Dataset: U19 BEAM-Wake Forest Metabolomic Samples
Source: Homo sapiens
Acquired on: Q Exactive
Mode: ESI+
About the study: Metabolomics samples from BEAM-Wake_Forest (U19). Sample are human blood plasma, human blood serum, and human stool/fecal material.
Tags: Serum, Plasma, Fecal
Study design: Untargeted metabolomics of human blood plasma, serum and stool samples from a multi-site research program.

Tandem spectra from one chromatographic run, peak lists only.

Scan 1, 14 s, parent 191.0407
62.9821 59
80.9480 55
82.9450 20
83.0218 11
122.9248 34
128.0193 10
132.8900 9
132.9876 9
134.0192 135
135.0031 9
173.0300 210
174.0140 13
174.0334 11
191.0407 999

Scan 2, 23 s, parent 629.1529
203.0773 20
204.0246 46
279.0562 25
315.0800 160
316.0833 22
337.0621 999
338.0656 120

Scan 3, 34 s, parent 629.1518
160.0605 55
203.0772 35
204.0247 58
247.0668 24
279.0563 30
315.0801 144
337.0621 999
338.0658 119

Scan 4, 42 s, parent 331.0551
56.9653 139
125.1079 37
164.0229 43
181.0651 66
199.0758 88
225.0548 301
243.0654 230
251.0342 50
261.0760 47
269.0446 126
287.0552 402
288.0593 47
305.0657 86
331.0548 999

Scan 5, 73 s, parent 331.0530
56.9653 284
125.1078 135
164.0234 102
181.0651 141
199.0759 262
201.0557 88
225.0547 728
243.0653 589
251.0340 118
261.0764 121
269.0445 434
287.0552 891
305.0655 185
331.0556 999

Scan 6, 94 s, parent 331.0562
56.9653 212
125.1080 74
181.0654 66
199.0759 121
225.0547 444
243.0652 300
251.0344 88
261.0757 90
269.0447 189
287.0550 735
288.0592 67
305.0663 193
318.7365 58
331.0549 999

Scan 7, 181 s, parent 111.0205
55.0548 21
56.9653 21
70.0656 54
72.9374 23
77.9990 125
78.9992 36
83.0606 25
87.0042 541
88.0044 999
89.0021 417
96.0095 40
97.0097 323
98.0074 138
100.0245 22

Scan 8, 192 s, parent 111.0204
56.9653 21
70.0654 33
72.9374 20
77.9990 115
78.9991 41
79.0181 24
83.0607 27
87.0042 463
88.0043 999
89.0020 432
96.0094 30
97.0096 327
98.0073 164

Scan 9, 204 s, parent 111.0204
70.0654 26
77.9989 80
78.9991 44
83.0606 23
87.0041 312
88.0043 999
89.0020 382
96.0092 28
97.0096 284
98.0073 125

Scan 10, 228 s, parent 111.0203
77.9990 33
78.9991 42
79.9969 30
83.0606 24
87.0042 146
88.0043 999
89.0021 416
97.0097 319
98.0074 134

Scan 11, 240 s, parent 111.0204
77.9990 42
78.9992 45
87.0042 129
88.0043 999
89.0020 434
97.0096 315
98.0073 125

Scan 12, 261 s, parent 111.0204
77.9990 47
78.9991 51
79.9968 28
87.0041 177
88.0043 999
89.0020 419
97.0096 327
98.0073 138

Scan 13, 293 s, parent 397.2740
64.9778 53
77.9302 58
90.9766 60
91.8878 92
91.8902 79
122.0910 50
168.0772 73
179.0252 52
284.1067 53
316.7173 60
378.3109 138
379.3159 93
380.3194 51
397.2747 999

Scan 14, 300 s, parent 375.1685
81.0701 27
90.9767 137
158.9642 21
197.0814 45
255.2322 28
334.1415 999
335.1448 251

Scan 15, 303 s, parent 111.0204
72.9374 23
77.9990 170
78.9992 55
79.9969 21
87.0042 581
88.0043 999
89.0020 407
90.9477 24
96.0094 34
97.0096 262
98.0073 125

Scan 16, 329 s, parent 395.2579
64.9778 31
90.9764 27
91.8885 46
165.1647 27
263.2243 29
339.1380 32
377.2458 36
379.3126 30
395.2577 999

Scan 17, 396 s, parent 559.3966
81.0699 60
91.8897 163
95.0857 115
97.0646 55
132.0118 56
148.1499 49
160.9402 54
251.8672 50
339.2509 132
361.2314 102
362.2357 158
405.7145 64
407.1795 55
559.3975 999

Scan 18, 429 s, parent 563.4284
77.0128 22
110.9264 29
129.0826 26
182.9148 23
247.1672 44
266.9430 24
280.9019 24
282.2780 33
283.1882 52
339.2300 43
339.2508 999
340.2541 238
356.8489 30
563.4277 159

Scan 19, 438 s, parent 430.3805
57.0704 21
90.9767 79
136.0887 39
137.0966 23
158.9642 47
163.1121 30
164.0834 446
165.0914 999
166.0944 99
191.1071 20
205.1228 112
206.1262 22
226.9518 53
430.3807 538

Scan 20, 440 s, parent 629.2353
91.8894 27
299.1137 24
313.0913 20
331.1030 999
332.1064 197
343.1031 280
344.1077 36

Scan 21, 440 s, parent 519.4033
67.0546 27
69.0703 38
91.8899 43
109.1011 28
118.9420 28
237.1450 34
239.1618 999
240.1654 113
303.2296 149
372.7037 32
408.2614 31
412.2487 36
458.1855 34
519.4034 64

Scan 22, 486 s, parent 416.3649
122.0728 27
150.0678 269
151.0756 999
152.0782 93
152.0845 67
164.0835 32
177.0913 60
191.1071 239
192.1104 34
205.1227 34
416.3651 612

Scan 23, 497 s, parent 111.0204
70.0654 23
78.9992 51
87.0042 64
88.0043 999
89.0020 398
97.0096 288
98.0074 138

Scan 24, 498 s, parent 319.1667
64.9778 36
90.9767 207
97.0647 14
107.1393 14
182.8949 28
184.8894 643
215.1976 15
222.9207 25
250.9152 35
252.8764 105
278.1401 19
303.1417 21
314.1656 16
319.1667 999
